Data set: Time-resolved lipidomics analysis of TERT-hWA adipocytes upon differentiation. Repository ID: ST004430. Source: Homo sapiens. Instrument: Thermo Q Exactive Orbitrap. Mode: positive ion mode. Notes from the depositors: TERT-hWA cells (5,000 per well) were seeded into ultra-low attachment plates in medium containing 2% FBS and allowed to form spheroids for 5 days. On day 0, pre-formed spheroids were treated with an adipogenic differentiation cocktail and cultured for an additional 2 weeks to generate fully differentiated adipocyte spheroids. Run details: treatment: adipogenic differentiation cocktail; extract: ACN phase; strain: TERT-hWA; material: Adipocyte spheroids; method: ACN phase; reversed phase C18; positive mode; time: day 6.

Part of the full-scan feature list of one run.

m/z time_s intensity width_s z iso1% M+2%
468.3901 185 1.2e6 11 1 28 -
364.3058 185 1.9e5 13 - - -
530.3483 190 2.2e6 8 1 33 -
424.3637 190 1.3e6 11 1 24 -
502.3170 190 1.0e6 11 1 32 -
485.2902 190 2.5e5 8 - - -
507.2723 190 2.1e5 8 - - -
334.3316 193 3.2e5 59 - - -
380.3372 196 1.2e6 11 1 20 -
508.1892 196 4.7e5 13 1 40 -
480.1577 196 3.4e5 13 1 44 -
463.1312 196 2.4e5 11 - - -
363.3106 196 1.9e5 11 - - -
496.3403 198 1.4e6 13 1 26 5
306.3004 198 3.1e5 62 - - -
289.2739 201 2.5e5 56 1 22 -
529.3999 204 3.7e7 16 1 29 5
528.3938 204 2.5e6 16 - - -
551.3816 204 2.3e6 16 1 26 6
522.3563 204 1.3e6 16 1 28 6
336.3108 204 1.0e6 13 1 19 -
319.2843 204 3.2e5 11 - - -
619.3691 204 2.8e5 16 1 33 -
352.3210 204 2.4e5 16 1 27 -
397.3792 204 1.9e5 13 - - -
550.3754 204 1.7e5 16 - - -
378.3581 204 1.7e5 155 - - -
374.3031 206 1.8e5 16 - - -
487.3529 209 2.1e6 11 1 27 -
275.2583 209 6.5e5 11 1 19 -
292.2847 209 5.9e5 14 1 16 -
320.3160 209 5.8e5 14 1 20 -
297.2407 209 2.8e5 14 - - -
509.3347 209 1.6e5 11 - - -
486.3460 209 1.5e5 11 - - -
359.2218 212 3.6e6 11 1 23 -
404.2798 212 1.2e6 11 1 27 -
636.4238 212 2.8e5 22 1 44 -
480.3090 212 2.0e5 14 1 25 -
420.3324 212 1.8e5 11 - - -
315.2320 214 9.1e5 11 - - -
394.3531 217 5.3e5 102 1 23 -
682.3638 220 6.4e5 11 1 40 -
360.3109 220 6.3e5 11 1 22 -
654.3325 220 5.7e5 11 1 39 -
315.2531 220 4.6e5 11 - - -
535.3061 220 2.6e5 11 - - -
332.2797 220 2.4e5 14 - - -
337.2350 220 2.1e5 11 - - -
517.2955 220 1.6e5 11 - - -
350.3267 223 4.0e5 150 - - -
342.3733 231 3.3e5 13 1 24 -
672.5262 236 2.1e5 13 1 34 -
312.3626 236 2.0e5 120 1 26 -
404.3011 239 3.3e7 11 1 23 3
432.3323 239 2.8e7 11 1 26 4
409.2562 239 1.4e7 11 1 22 3
271.1904 239 2.7e6 11 1 17 -
418.3166 239 4.8e5 11 1 22 -
460.3634 239 1.7e5 11 - - -
446.3476 239 1.5e5 11 - - -
425.2304 241 3.7e6 11 1 21 6
499.3423 241 3.2e6 11 1 36 -
544.4002 241 2.8e6 11 1 37 7
521.3243 241 6.4e5 11 1 35 -
481.3317 241 6.1e5 11 - - -
628.5000 241 2.6e5 13 1 42 -
432.3016 241 1.9e5 11 - - -
404.2790 241 1.8e5 13 - - -
470.3248 244 2.8e5 11 - - -
711.5057 244 1.9e5 11 2 67 -
367.2271 247 1.3e6 11 - - -
374.2693 247 4.6e5 8 1 27 -
584.4737 247 3.6e5 14 1 31 -
402.3008 247 3.3e5 8 - - -
689.4928 249 1.9e5 11 2 75 -
540.4477 252 4.9e5 13 1 26 -
667.4795 252 2.4e5 11 2 70 -
645.4665 255 3.1e5 11 2 70 -
430.3897 255 2.0e5 16 - - -
623.4533 258 3.8e5 11 2 61 -
496.4214 260 5.5e5 16 1 31 -
601.4403 260 4.4e5 16 2 59 -
546.3433 260 2.3e5 8 - - -
554.1766 263 7.0e5 11 1 47 31
582.2079 263 2.8e5 11 1 56 35
452.3950 266 6.1e5 19 1 27 -
579.4271 266 4.3e5 16 2 65 -
557.4141 268 4.4e5 11 2 60 -
587.3736 268 2.8e5 11 - - -
622.4109 268 2.7e5 11 - - -
256.2637 268 2.2e5 16 - - -
605.3844 268 2.2e5 11 - - -
535.4009 271 5.0e5 11 2 53 -
530.3847 271 2.2e5 11 - - -
408.3688 274 6.3e5 40 1 21 -
513.3880 276 4.1e5 13 2 56 -
524.3719 279 4.6e5 19 1 30 -
491.3746 279 3.9e5 13 2 49 -
364.3423 282 4.9e5 16 1 21 -
469.3615 282 3.0e5 13 2 53 -
392.3737 282 1.6e5 37 1 23 -
431.3847 287 4.3e5 8 - - -
408.3100 287 3.5e5 13 - - -
393.2896 287 2.4e5 24 - - -
447.3482 287 2.1e5 13 - - -
348.3473 290 2.0e5 19 1 17 -
303.2896 290 1.7e5 16 - - -
374.2219 292 2.4e5 8 - - -
353.2480 292 1.8e5 8 - - -
832.6359 292 1.6e5 11 - - -
769.5474 300 1.7e5 11 2 77 -
747.5345 303 2.5e5 11 2 83 -
725.5212 305 3.4e5 11 2 71 -
406.3295 305 1.8e5 88 - - -
384.3476 305 1.6e5 94 1 29 -
431.3847 308 5.2e5 10 - - -
703.5083 308 3.8e5 13 2 72 -
429.4056 308 1.6e5 107 - - -
681.4950 311 4.1e5 13 2 81 -
659.4822 316 4.6e5 11 2 68 -
637.4689 319 4.3e5 11 2 76 -
628.1953 322 7.9e5 11 1 58 39
615.4559 322 4.4e5 11 2 62 -
656.2268 322 1.9e5 11 1 57 -
593.4427 324 4.5e5 13 2 56 -
368.8829 324 2.2e5 805 - - -
472.3790 324 2.0e5 77 1 34 -
284.2949 327 7.0e5 19 1 20 -
634.4472 327 4.6e5 11 1 40 -
571.3790 327 2.7e5 8 - - -
571.4295 330 3.7e5 11 2 65 -
606.4159 330 1.6e5 11 - - -
549.4164 332 3.3e5 11 2 82 -
413.2665 338 9.8e6 78 1 26 4
803.5437 338 6.0e5 51 1 60 18
527.4033 338 3.0e5 11 2 61 -
391.2846 340 1.8e7 67 1 27 -
429.2407 340 2.3e6 75 1 27 6
454.2932 340 4.7e5 78 1 28 -
422.3268 340 4.4e5 75 1 24 -
450.3580 340 2.7e5 54 1 29 -
505.3897 340 2.3e5 13 2 59 -
436.3425 343 1.9e7 70 1 29 5
492.4052 343 4.4e5 49 1 34 -
300.8956 343 2.6e5 470 - - -
590.3974 346 5.0e5 51 - - -
562.3661 346 3.1e5 51 - - -
483.3773 346 1.6e5 13 - - -
416.3737 349 8.6e6 13 1 27 4
371.3158 349 7.8e6 13 1 23 3
393.2980 349 5.7e6 13 1 25 3
388.3425 349 3.7e6 13 1 23 3
409.2719 349 7.9e5 13 1 26 -
783.5749 349 5.1e5 13 1 46 -
402.3579 349 2.7e5 16 1 24 -
506.3673 349 2.1e5 57 1 19 -
545.3396 359 3.2e5 56 1 40 -
478.1784 365 2.7e5 46 1 37 25
538.1453 365 2.1e5 38 - - -
591.4009 365 1.8e5 51 - - -
567.3216 365 1.7e5 54 1 37 -
504.3606 367 3.5e6 54 1 33 -
481.2846 367 7.9e5 51 1 32 5
476.3293 370 2.4e6 54 1 33 6
459.3026 370 7.2e5 54 1 32 6
497.2586 370 2.3e5 51 1 31 -
560.4233 370 2.2e5 57 1 41 -
519.3604 373 1.6e5 51 1 31 -
702.2141 375 5.5e5 13 1 65 46
983.5653 378 2.8e5 19 1 60 23
962.6352 378 1.5e5 19 1 66 26
368.4253 381 4.0e5 35 1 31 -
358.2507 381 2.2e5 998 - - -
441.2979 386 1.2e6 59 1 30 5
419.3159 389 1.5e6 61 1 28 -
464.3740 389 1.4e6 69 1 31 -
457.2719 389 3.1e5 56 1 30 -
548.3871 397 1.4e6 11 1 36 -
503.3290 397 9.3e5 8 1 33 -
520.3557 397 6.0e5 8 1 29 -
525.3112 397 2.1e5 11 - - -
442.3318 399 2.0e5 43 1 42 -
312.3263 410 2.8e5 21 1 23 -
338.3420 415 9.9e5 13 1 26 -
478.3898 415 6.2e5 48 1 31 5
433.3319 415 5.5e5 40 1 28 -
455.3137 415 5.2e5 37 1 33 -
488.3953 421 1.5e5 32 1 30 -
575.3739 423 1.9e5 8 - - -
552.1975 429 9.4e5 29 1 48 31
612.1640 429 2.5e5 21 1 53 39
436.8707 429 1.7e5 415 - - -
776.2330 431 4.2e5 11 1 76 58
647.4228 434 1.5e5 8 - - -
1159.6854 437 1.7e5 13 1 69 -
702.5077 445 3.1e5 21 1 44 14
447.3473 450 5.0e6 40 1 30 5
469.3295 450 4.6e6 40 1 31 6
492.4053 450 4.3e6 42 1 32 6
485.3034 450 1.1e6 37 1 31 5
915.6695 450 1.8e5 21 1 58 18
576.4055 466 3.2e5 11 1 41 -
425.3632 469 4.0e5 50 1 27 -
470.4211 469 3.1e5 48 1 30 -
778.5389 469 2.2e5 21 1 52 14
483.3452 474 5.9e5 32 1 32 6
461.3632 474 5.8e5 35 - - -
506.4213 474 4.9e5 35 1 36 -
902.5765 482 2.4e5 16 1 50 -
876.5611 482 1.6e5 11 1 53 -
516.4267 493 3.1e5 21 1 35 -
850.2521 493 2.9e5 11 - - -
851.2527 493 2.6e5 11 1 79 -
521.3821 493 2.4e5 21 1 37 -
255.0589 493 2.1e5 352 - - -
544.4581 493 1.6e5 21 1 34 -
686.1829 498 1.9e5 16 1 66 44
462.3622 501 2.4e5 21 1 28 -
467.3172 501 2.1e5 21 1 29 -
490.3930 501 1.9e5 18 1 30 -
626.2163 503 1.3e6 16 1 56 37
654.2477 503 1.5e5 16 1 50 36
675.5443 508 4.2e5 21 1 44 10
847.6043 508 3.8e5 13 1 46 -
678.5077 511 4.7e5 24 1 43 10
553.3905 511 3.4e5 13 1 32 -
531.4085 514 2.3e5 13 - - -
754.5388 514 2.2e5 24 - - -
730.5388 516 8.6e6 27 1 45 12
704.5232 516 2.8e6 27 1 43 10
701.5600 516 5.4e5 27 1 37 9
752.5206 522 4.7e5 27 1 47 -
726.5054 522 1.9e5 27 1 42 -
764.5435 524 8.4e5 13 1 40 11
742.5620 524 5.5e5 13 1 40 10
786.5254 524 4.7e5 13 1 39 10
755.5580 524 3.4e5 16 - - -
688.4922 524 3.1e5 13 1 39 -
759.5881 527 4.1e6 13 1 43 11
570.5478 527 1.1e6 13 1 42 8
758.5844 527 2.5e5 11 - - -
854.5130 527 1.8e5 11 1 48 -
1194.8194 530 2.3e5 11 1 95 -
756.5549 538 7.5e5 53 1 47 12
806.5703 540 5.4e5 24 1 55 -
780.5546 543 7.8e5 26 1 47 -
689.5598 551 2.7e5 24 1 46 -
904.5919 553 6.1e5 13 1 46 16
924.2710 553 1.9e5 11 1 93 84
718.5389 556 4.1e5 29 1 43 15
744.5545 556 3.5e5 40 1 47 -
909.5470 556 1.6e5 11 1 54 -
762.5289 567 1.8e5 22 1 46 -
752.4895 570 1.1e6 13 1 53 15
353.2477 570 3.8e5 11 1 27 -
547.4000 570 3.3e5 13 1 34 -
569.3821 570 3.0e5 13 - - -
443.2797 570 2.4e5 13 1 39 -
544.4580 570 2.2e5 16 1 36 -
383.2218 570 2.0e5 13 - - -
832.5859 570 1.9e5 24 1 57 -
549.4134 570 1.9e5 16 1 32 -
592.4578 570 1.6e5 11 - - -
757.4448 570 1.5e5 11 - - -
700.2351 572 6.4e5 13 1 63 46
536.1660 580 2.0e6 19 1 47 29
764.5227 583 1.5e5 13 - - -
738.6469 591 1.7e7 22 1 45 11
760.6285 591 2.1e6 19 1 46 11
737.6407 591 7.6e5 22 - - -
725.5572 591 6.0e5 19 1 41 12
722.5124 591 3.7e5 13 1 40 -
828.6160 591 3.1e5 22 1 53 -
758.5692 594 1.0e7 32 1 48 13
703.5752 594 5.2e6 22 1 45 10
706.5385 594 4.0e6 24 1 42 10
808.5848 594 2.2e6 24 1 52 14
780.5513 594 1.1e6 27 1 43 -
728.5207 594 3.9e5 22 1 46 -
739.5967 594 2.6e5 24 1 38 -
830.5670 594 2.4e5 19 1 50 -
848.5389 594 2.4e5 22 1 43 -
732.5541 596 2.3e7 27 1 44 11
782.5692 596 2.8e6 24 1 50 -
754.5355 596 2.1e6 24 1 46 -
822.5229 596 4.6e5 19 1 47 12
834.6007 596 2.7e5 35 1 52 17
804.5510 596 2.6e5 22 1 58 -
716.5231 602 5.8e5 16 1 44 -
690.5073 605 1.0e6 13 1 41 9
740.5226 605 4.5e5 13 1 50 -
766.5384 605 4.0e5 16 1 56 -
712.4894 605 1.5e5 16 1 34 -
906.6068 607 2.0e5 14 1 61 -
784.5843 610 1.9e6 44 1 48 -
998.2897 613 1.5e5 11 1 85 -
509.5044 621 5.0e5 16 1 42 -
531.4863 621 2.6e5 16 1 31 -
554.5618 621 2.4e5 16 1 39 -
748.5280 621 1.7e5 13 1 55 -
753.6843 629 8.2e5 27 1 44 11
753.6701 629 5.0e5 27 1 62 -
833.5513 629 3.6e5 25 1 45 41
736.6064 629 1.7e5 16 1 50 -
775.0937 629 1.6e5 16 - - -
706.5895 629 1.5e5 19 - - -
753.6134 632 1.3e8 27 1 45 12
775.5941 632 1.5e7 19 1 43 10
752.6074 632 8.1e6 25 - - -
843.5820 632 2.9e6 19 1 49 13
776.0960 632 1.2e6 16 1 20 -
774.5876 632 9.8e5 19 - - -
791.5664 632 7.3e5 22 1 43 15
772.5840 632 7.2e5 33 1 53 -
764.6026 632 7.0e5 19 2 86 -
911.5697 632 5.5e5 19 1 46 11
979.5577 632 2.7e5 27 1 57 -
751.5998 632 2.5e5 25 - - -
842.5769 632 1.9e5 19 - - -
1047.5475 632 1.5e5 27 1 59 -
746.5698 634 1.2e6 33 1 46 13
753.5569 634 8.4e5 19 1 26 7
860.5704 634 2.0e5 22 1 47 -
513.3708 637 1.5e5 16 1 36 -
711.5666 640 1.7e6 14 1 42 12
720.5537 640 5.5e5 27 1 49 13
716.5591 640 2.8e5 35 1 46 -
717.5904 640 1.9e5 27 1 35 -
724.5279 645 1.3e6 16 1 45 11
790.5588 645 5.1e5 22 - - -
746.5108 645 1.9e5 14 1 42 -
764.5734 648 6.5e6 14 1 52 16
750.5600 648 2.6e6 11 1 56 14
736.5430 648 1.8e6 14 1 48 13
694.4957 648 1.5e6 14 1 44 10
722.5296 648 5.2e5 14 - - -
778.5896 648 3.9e5 11 1 63 20
794.6060 648 1.9e5 27 1 41 -
745.4931 648 1.7e5 11 - - -
792.6045 648 1.6e5 11 - - -
674.5116 648 1.6e5 14 1 38 -
708.4599 648 1.5e5 14 - - -
708.5115 651 3.2e7 16 1 49 13
663.4539 651 3.1e7 14 1 48 11
680.4803 651 2.9e7 14 1 48 11
685.4354 651 1.5e7 16 1 46 11
701.4096 651 3.1e6 16 1 47 14
723.5090 651 1.1e6 14 - - -
726.4622 651 1.1e6 16 1 45 12
784.5290 651 2.6e5 11 1 55 -
1075.7122 651 2.3e5 16 1 74 -
796.5639 651 2.2e5 14 1 53 -
721.5071 651 1.7e5 14 - - -
610.1846 656 9.0e6 16 1 57 40
718.5738 667 1.7e5 32 - - -
550.2184 673 2.2e5 16 1 54 -
786.6012 675 8.3e6 29 1 49 13
731.4687 675 2.7e5 13 1 57 -
808.5834 678 6.8e5 29 1 50 -
537.3956 678 3.4e5 16 1 32 -
538.5202 678 3.3e5 13 1 34 -
750.5429 678 2.4e5 13 - - -
532.4403 678 2.0e5 13 - - -
760.5859 681 1.7e7 29 1 48 13
782.5677 681 1.3e6 29 1 51 -
744.5553 681 6.5e5 19 1 44 -
560.5021 681 3.4e5 13 1 38 -
850.5548 681 2.5e5 29 1 53 -
810.6014 683 6.6e5 29 1 55 -
836.6159 683 1.6e5 59 1 57 -
718.5394 686 8.5e5 19 1 42 -
734.5705 688 4.5e6 32 1 45 11
756.5526 688 3.3e5 35 1 47 -
731.6073 688 2.1e5 32 1 42 -
768.5548 691 7.2e5 16 1 47 12
752.5600 702 1.9e5 21 - - -
537.5363 715 1.2e7 19 1 38 7
559.5180 715 6.8e6 19 1 38 7
582.5940 715 4.9e6 19 1 40 8
638.6567 715 7.0e5 19 1 46 11
575.4920 715 5.8e5 19 1 35 8
624.6410 715 2.6e5 16 1 44 -
568.5785 715 1.9e5 19 1 38 -
610.6255 715 1.6e5 19 1 49 -
800.6170 718 1.6e5 35 1 43 -
684.2037 720 1.5e7 13 1 67 51
712.2347 720 1.9e5 13 1 56 -
774.6013 726 3.1e5 54 - - -
702.5435 731 3.4e5 21 1 49 -
744.5908 731 2.5e5 38 1 49 -
752.5597 734 7.0e5 16 1 46 13
679.4317 736 1.8e5 13 1 48 -
744.1708 739 3.6e5 19 1 72 60
718.5752 747 1.6e5 46 1 44 -
746.6063 750 3.1e5 51 1 46 -
624.2371 755 3.8e6 13 1 59 39
814.6330 766 2.6e5 43 1 50 23
811.6695 772 2.2e5 46 1 61 20
746.5701 774 4.1e5 19 1 47 -
